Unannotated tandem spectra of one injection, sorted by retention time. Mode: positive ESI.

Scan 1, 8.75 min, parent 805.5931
116.9711 [852] 184.0739 [1074] 185.0735 [437] 195.0360 [10000] 342.3095 [1090]
429.2496 [1553] 430.2498 [1000] 621.4611 [400] 622.4857 [801] 745.4701 [731]
746.4813 [1609] 759.5800 [1180] 788.5374 [451] 788.5681 [1504] 805.5925 [4819]

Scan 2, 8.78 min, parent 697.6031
59.0629 [2649] 60.0724 [252] 264.2751 [377] 293.2073 [238] 311.2294 [164]
312.2237 [410] 341.3002 [172] 369.3496 [1530] 370.3604 [1283] 514.4545 [316]
580.5396 [671] 582.5483 [1281] 618.6077 [231] 621.6136 [174] 647.2812 [472]
680.5775 [1090] 697.5936 [10000]

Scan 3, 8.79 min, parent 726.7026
59.0618 [3669] 265.2718 [654] 369.3526 [1158] 370.3507 [1546] 495.4341 [447]
667.4941 [10000] 668.6377 [3115] 724.3553 [540] 724.4294 [2162]

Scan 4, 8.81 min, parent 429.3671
116.9698 [352] 131.0879 [378] 134.9791 [319] 139.0895 [259] 149.0975 [269]
163.1188 [878] 165.0919 [2427] 177.0930 [1129] 180.9983 [296] 195.0367 [2957]
205.1233 [692] 233.1553 [252] 235.0652 [759] 268.9451 [271] 303.2354 [287]
309.2258 [387] 329.0070 [1047] 371.0548 [5952] 401.3320 [441] 429.3723 [10000]

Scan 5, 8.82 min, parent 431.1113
116.9675 [1573] 195.0362 [6602] 237.0830 [10000] 431.1097 [975]

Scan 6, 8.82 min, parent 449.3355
59.0627 [10000] 116.9664 [534] 195.0373 [2981] 197.0407 [662] 254.0919 [513]
255.0057 [720] 255.1007 [1028] 272.9793 [425] 389.1439 [508] 410.3148 [435]
419.3492 [791] 449.3385 [9004]

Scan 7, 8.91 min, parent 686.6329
59.0632 [1722] 60.0665 [270] 62.0616 [261] 95.0905 [94] 267.2685 [157]
341.3130 [245] 342.3020 [534] 523.4788 [248] 607.5523 [763] 607.5916 [237]
608.5693 [1111] 608.6052 [178] 609.5560 [208] 609.5884 [475] 651.5574 [338]
651.5706 [307] 686.6315 [10000]

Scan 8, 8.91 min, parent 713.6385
60.0505 [601] 88.0763 [2280] 89.0352 [178] 89.0763 [746] 341.3115 [1161]
607.5649 [3303] 607.5920 [406] 647.5410 [320] 647.5641 [1203] 653.5643 [536]
696.4211 [332] 696.4826 [221] 713.6471 [10000]

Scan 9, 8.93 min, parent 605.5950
195.0373 [1944] 217.0169 [10000] 265.2622 [1134] 273.2057 [1151] 411.0395 [3294]

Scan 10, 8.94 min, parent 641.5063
195.0385 [1283] 253.0918 [445] 341.3049 [2362] 371.0565 [1004] 565.0749 [704]
606.5534 [2229] 607.5654 [10000] 623.6409 [500]

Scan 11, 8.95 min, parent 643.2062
341.3051 [4148] 342.3094 [2058] 607.5621 [6436] 608.5659 [10000]

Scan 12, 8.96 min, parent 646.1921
342.3093 [1025] 343.3123 [1141] 344.3148 [632] 608.5681 [826] 609.5709 [648]
610.5729 [10000] 611.5744 [3813]

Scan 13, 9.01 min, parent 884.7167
259.0634 [1494] 260.0668 [303] 277.2185 [140] 337.2729 [101] 563.4706 [291]
571.4600 [126] 573.4808 [397] 585.4456 [478] 587.4634 [2335] 589.4790 [1246]
597.4849 [486] 599.4997 [1393] 601.5123 [269] 607.5665 [187] 611.4573 [221]
613.4767 [620] 615.4991 [104] 647.5435 [158] 648.5557 [828] 824.4920 [248]
824.5218 [126] 849.6905 [315] 867.6985 [2495] 884.7227 [10000]

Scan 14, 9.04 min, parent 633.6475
252.2686 [1021] 253.2721 [703] 264.2695 [10000] 265.2720 [8116] 282.2800 [1599]
283.2813 [1232] 603.6244 [1158] 615.6227 [3818] 631.6014 [463]

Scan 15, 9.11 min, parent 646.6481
264.2693 [427] 266.2857 [213] 278.2841 [2188] 292.2994 [128] 296.2957 [307]
342.3025 [88] 344.3132 [94] 369.3495 [115] 370.3530 [145] 609.5753 [123]
610.5684 [88] 611.5740 [1254] 616.6268 [189] 628.6394 [739] 646.6434 [10000]

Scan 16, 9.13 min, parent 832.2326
184.0730 [759] 221.0878 [327] 281.0491 [731] 295.0979 [135] 299.0591 [116]
326.9714 [95] 341.0163 [288] 355.0717 [2271] 400.9858 [141] 415.0362 [417]
429.0820 [428] 503.1004 [246] 503.1218 [206] 520.4415 [161] 521.4489 [105]
577.1152 [98] 596.5825 [248] 599.4839 [225] 599.5060 [193] 600.4968 [482]
601.5110 [269] 602.5233 [322] 649.5097 [456] 770.4962 [309] 773.4752 [214]
773.5115 [360] 814.6644 [136] 832.2336 [10000]

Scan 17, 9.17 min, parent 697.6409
59.0630 [4150] 297.2773 [331] 313.2747 [170] 340.2870 [796] 342.3129 [443]
369.3540 [184] 370.3455 [369] 370.3607 [178] 398.3577 [383] 580.5667 [231]
582.5256 [983] 582.5612 [347] 634.6380 [483] 634.6714 [604] 652.6678 [1224]
662.5597 [185] 662.6116 [1481] 679.6561 [375] 680.4083 [1125] 697.6425 [10000]

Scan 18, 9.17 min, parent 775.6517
59.0636 [1193] 111.0897 [134] 165.1066 [65] 184.0739 [646] 195.0306 [142]
266.2833 [125] 445.1852 [161] 463.2147 [493] 634.6465 [320] 647.5790 [259]
671.5711 [198] 715.4260 [204] 715.4525 [991] 715.4705 [637] 717.5848 [273]
773.1451 [283] 775.6464 [10000]

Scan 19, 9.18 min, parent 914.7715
597.4929 [750] 599.5004 [765] 601.5068 [649] 615.5013 [433] 617.4935 [502]
856.7070 [942] 879.7326 [10000] 914.7693 [8354]

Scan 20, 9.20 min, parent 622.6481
268.3004 [1675] 286.3103 [292] 354.3704 [767] 371.0565 [120] 604.6362 [2445]
622.6451 [10000]

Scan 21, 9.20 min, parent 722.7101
59.0630 [1174] 264.2696 [149] 369.3521 [262] 425.3575 [91] 451.2259 [67]
452.2188 [134] 477.4013 [55] 521.4502 [343] 522.5325 [72] 581.5495 [61]
605.6403 [109] 607.5485 [70] 607.5775 [185] 622.6504 [79] 623.6509 [126]
646.6351 [218] 646.6561 [174] 664.6391 [64] 664.6923 [81] 687.6285 [188]
704.6903 [67] 705.4623 [167] 705.4898 [75] 705.5140 [91] 722.7072 [10000]

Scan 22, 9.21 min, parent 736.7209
59.0628 [1000] 179.0019 [878] 194.9966 [346] 196.9825 [214] 210.9948 [498]
368.2300 [878] 431.2610 [356] 431.2802 [910] 439.4084 [320] 449.2953 [1108]
577.5094 [707] 660.6505 [294] 683.5634 [897] 697.4706 [402] 701.5464 [858]
701.5741 [3093] 701.6103 [303] 701.7150 [404] 719.4835 [307] 719.4956 [205]
719.5156 [511] 719.5526 [767] 719.5911 [2621] 736.7301 [10000]

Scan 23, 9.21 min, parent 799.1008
217.0182 [5718] 411.0459 [10000] 605.0718 [3220] 780.7115 [511] 799.1016 [1942]

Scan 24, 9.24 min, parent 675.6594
360.3521 [4905] 640.6266 [10000] 675.6574 [1405]

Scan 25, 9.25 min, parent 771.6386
59.0636 [776] 114.0870 [107] 184.0743 [610] 339.1945 [245] 341.3068 [246]
342.3019 [493] 640.6054 [168] 640.6268 [168] 686.6291 [349] 689.5626 [2185]
711.5733 [89] 771.6281 [10000]

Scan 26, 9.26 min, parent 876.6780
184.0741 [392] 195.0356 [197] 217.0172 [1553] 218.0208 [547] 573.4899 [626]
575.5144 [207] 577.4710 [193] 577.5142 [1013] 578.5029 [166] 579.4860 [138]
603.5565 [137] 617.5024 [257] 680.6199 [480] 681.6188 [888] 682.6227 [2920]
757.5473 [127] 817.5997 [160] 817.6229 [230] 858.5554 [270] 859.7323 [135]
876.6741 [10000]

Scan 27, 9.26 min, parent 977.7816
59.0640 [476] 184.0710 [251] 195.0387 [172] 319.2205 [110] 320.2489 [442]
589.4901 [300] 597.4805 [151] 599.4968 [151] 782.5537 [690] 783.5714 [2595]
783.6161 [432] 917.5334 [280] 917.5804 [467] 917.6232 [280] 977.7840 [10000]

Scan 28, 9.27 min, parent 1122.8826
263.2367 [193] 341.2529 [120] 359.2616 [131] 375.2601 [109] 377.2597 [147]
385.2313 [110] 387.2547 [234] 403.2448 [169] 403.3593 [223] 405.2612 [148]
543.3470 [141] 543.3740 [161] 641.6179 [126] 703.5135 [2534] 928.7670 [1119]
1062.6036 [317] 1122.8790 [10000]

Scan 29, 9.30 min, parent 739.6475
59.0647 [986] 440.3570 [728] 680.6174 [10000] 681.5881 [855] 681.6155 [1431]
704.5839 [767] 739.6512 [2772]

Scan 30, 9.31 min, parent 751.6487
59.0649 [711] 323.2239 [1640] 341.2232 [668] 351.2575 [3113] 369.2652 [1563]
379.2869 [1407] 397.2657 [1080] 610.5352 [595] 635.5084 [455] 691.5516 [10000]
692.5553 [634]

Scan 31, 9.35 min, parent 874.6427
217.0184 [4656] 680.6192 [10000] 874.6444 [8008]

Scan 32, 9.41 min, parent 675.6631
360.3526 [1863] 640.6259 [10000] 675.6607 [606]

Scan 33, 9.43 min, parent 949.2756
59.0637 [787] 573.3378 [202] 680.6142 [122] 889.6028 [140] 949.2798 [10000]

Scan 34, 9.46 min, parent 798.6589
161.1323 [267] 184.0730 [269] 217.0171 [1047] 411.0421 [1515] 499.3835 [484]
501.3908 [1140] 525.3925 [1434] 527.4070 [467] 575.5010 [4482] 577.5170 [189]
605.0774 [675] 798.6539 [10000]

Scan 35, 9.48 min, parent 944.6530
267.2708 [428] 341.3049 [2163] 359.3144 [4763] 427.2493 [575] 471.2170 [1063]
483.3858 [2028] 553.3020 [1998] 569.3318 [10000] 625.4623 [1250] 909.6174 [588]
927.6172 [643] 927.6467 [784]

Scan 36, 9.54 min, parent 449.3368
59.0636 [9912] 117.9703 [430] 195.0349 [1355] 388.9375 [520] 449.3399 [10000]

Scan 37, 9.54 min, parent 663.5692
277.2155 [639] 287.2851 [486] 295.2265 [3284] 369.3513 [10000] 495.2576 [745]
551.3248 [1186] 607.3851 [1274] 663.5600 [8374]

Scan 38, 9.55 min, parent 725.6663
59.0636 [998] 100.1131 [73] 203.1827 [138] 440.3995 [102] 452.3687 [99]
452.3843 [618] 469.3680 [367] 538.4744 [168] 542.4724 [113] 542.4979 [282]
666.4574 [94] 666.4838 [544] 666.5090 [844] 690.6470 [318] 707.7065 [386]
708.5311 [258] 725.6571 [10000]

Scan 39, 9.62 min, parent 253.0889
59.0634 [4053] 116.9685 [6489] 134.9792 [606] 195.0372 [10000] 253.0920 [1091]

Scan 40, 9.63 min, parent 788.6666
184.0734 [1582] 185.0768 [212] 467.4055 [224] 489.3887 [422] 491.4033 [411]
515.4080 [450] 517.4246 [414] 519.4369 [220] 521.4584 [721] 523.4736 [167]
545.4545 [159] 547.4798 [306] 549.4855 [549] 571.4836 [141] 573.4858 [404]
575.4976 [975] 577.5111 [899] 601.5169 [342] 603.5323 [199] 703.6185 [3118]
726.5957 [207] 770.7377 [171] 771.6435 [245] 771.6638 [149] 786.1492 [172]
788.6656 [10000]

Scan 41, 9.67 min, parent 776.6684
264.2693 [901] 477.3911 [371] 479.4099 [1198] 502.4959 [1065] 503.4035 [1139]
505.4257 [662] 509.4688 [322] 520.5055 [289] 522.5223 [383] 563.5080 [276]
575.5004 [5776] 758.7365 [4785] 776.6664 [10000]

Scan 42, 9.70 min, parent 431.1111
116.9691 [1356] 195.0363 [6958] 237.0839 [10000] 431.1135 [654]

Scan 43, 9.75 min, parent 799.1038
217.0176 [5713] 411.0443 [10000] 587.0618 [427] 605.0729 [3191] 799.0939 [1770]

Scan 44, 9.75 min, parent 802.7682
184.0724 [3540] 262.2509 [762] 264.2692 [2092] 481.4194 [446] 501.3968 [587]
502.4977 [2515] 503.4090 [2260] 505.4225 [1933] 507.4535 [978] 517.4224 [581]
518.4866 [1443] 520.5042 [4136] 522.5276 [1350] 529.4196 [1795] 531.4348 [993]
535.4662 [1463] 538.5180 [452] 540.5245 [545] 545.4529 [1022] 546.5197 [1056]
557.4461 [459] 573.4875 [1098] 575.5121 [1121] 579.5160 [498] 589.5219 [590]
601.5126 [3770] 601.5427 [477] 784.7469 [10000]

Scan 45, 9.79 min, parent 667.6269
59.0640 [1908] 147.1169 [277] 195.0390 [160] 368.3236 [878] 368.3494 [219]
369.3357 [2903] 370.3430 [220] 649.6495 [437] 650.5318 [875] 650.5624 [583]
667.6248 [10000]

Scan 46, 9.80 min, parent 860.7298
313.2717 [331] 547.4691 [646] 549.4855 [7422] 551.5007 [1952] 573.4876 [578]
575.5008 [1102] 577.5133 [1594] 587.4623 [441] 843.7000 [1892] 860.7267 [10000]

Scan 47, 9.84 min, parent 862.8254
59.0632 [438] 547.4684 [421] 549.4848 [952] 550.4907 [1031] 551.4945 [1537]
552.4976 [407] 553.5035 [597] 563.4578 [691] 575.4996 [5706] 576.5085 [433]
577.5108 [834] 578.5201 [1069] 579.5216 [1736] 603.5312 [8536] 845.7156 [1103]
862.8230 [10000]

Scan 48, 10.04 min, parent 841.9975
107.0844 [940] 184.0726 [4265] 250.2585 [2154] 535.4622 [3152] 542.5198 [1057]
544.5170 [3177] 545.4504 [7419] 552.4952 [8536] 553.5018 [3203] 563.5128 [2154]
571.4522 [1085] 573.4749 [1087] 575.4944 [6534] 575.5218 [4355] 577.5276 [3272]
578.5048 [3274] 599.5057 [10000] 603.5192 [8920] 764.4967 [1255] 782.5643 [3810]
783.5511 [9529] 783.5721 [5714] 783.5865 [6354] 824.5684 [3909] 824.7943 [3909]
825.6752 [1304]

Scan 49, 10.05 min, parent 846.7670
261.2213 [526] 262.2248 [551] 545.4553 [755] 546.4564 [2212] 547.4660 [4630]
548.4725 [8014] 549.4780 [10000] 550.4881 [5874] 551.4911 [5764] 571.4666 [908]
572.4731 [3217] 573.4785 [5733] 574.4879 [6441] 575.4915 [7926] 576.5030 [1597]
577.5065 [1909] 599.4996 [938] 600.5038 [3907] 601.5075 [5414] 602.5167 [1010]
603.5219 [1480] 811.7031 [1280] 829.7142 [7412] 844.0201 [599]

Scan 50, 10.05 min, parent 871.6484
261.2225 [674] 263.2380 [788] 337.2744 [564] 571.4700 [2134] 572.4739 [3679]
573.4843 [8657] 574.4870 [9917] 575.5004 [3586] 576.5035 [5288] 597.4854 [2080]
598.4891 [4053] 599.5004 [6787] 600.5027 [9028] 601.5183 [938] 602.5189 [2031]
836.7166 [1694] 853.7230 [411] 854.7247 [10000] 868.9538 [867]

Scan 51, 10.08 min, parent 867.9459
523.4655 [2423] 547.4667 [1487] 549.4890 [993] 551.4891 [747] 552.4855 [747]
552.5070 [996] 563.7880 [2767] 564.7982 [2014] 565.5081 [1008] 566.4860 [756]
568.4561 [758] 568.5004 [1137] 570.5543 [1772] 578.5211 [5371] 579.5229 [10000]
580.5232 [6364] 594.5117 [1033] 597.4971 [777] 599.4998 [778] 600.4902 [1038]
601.5203 [3507] 602.5203 [780] 604.5260 [1303] 608.5394 [1176] 612.8822 [2753]
623.5152 [1058] 625.4926 [1192] 809.5878 [2713]

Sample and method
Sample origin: Homo sapiens
Study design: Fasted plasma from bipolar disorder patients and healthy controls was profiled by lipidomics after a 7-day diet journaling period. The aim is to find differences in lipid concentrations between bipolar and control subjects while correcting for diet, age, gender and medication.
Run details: material: fasted plasma; method: positive mode QTOF; clinical group: bipolar disorder (type I)
Dataset: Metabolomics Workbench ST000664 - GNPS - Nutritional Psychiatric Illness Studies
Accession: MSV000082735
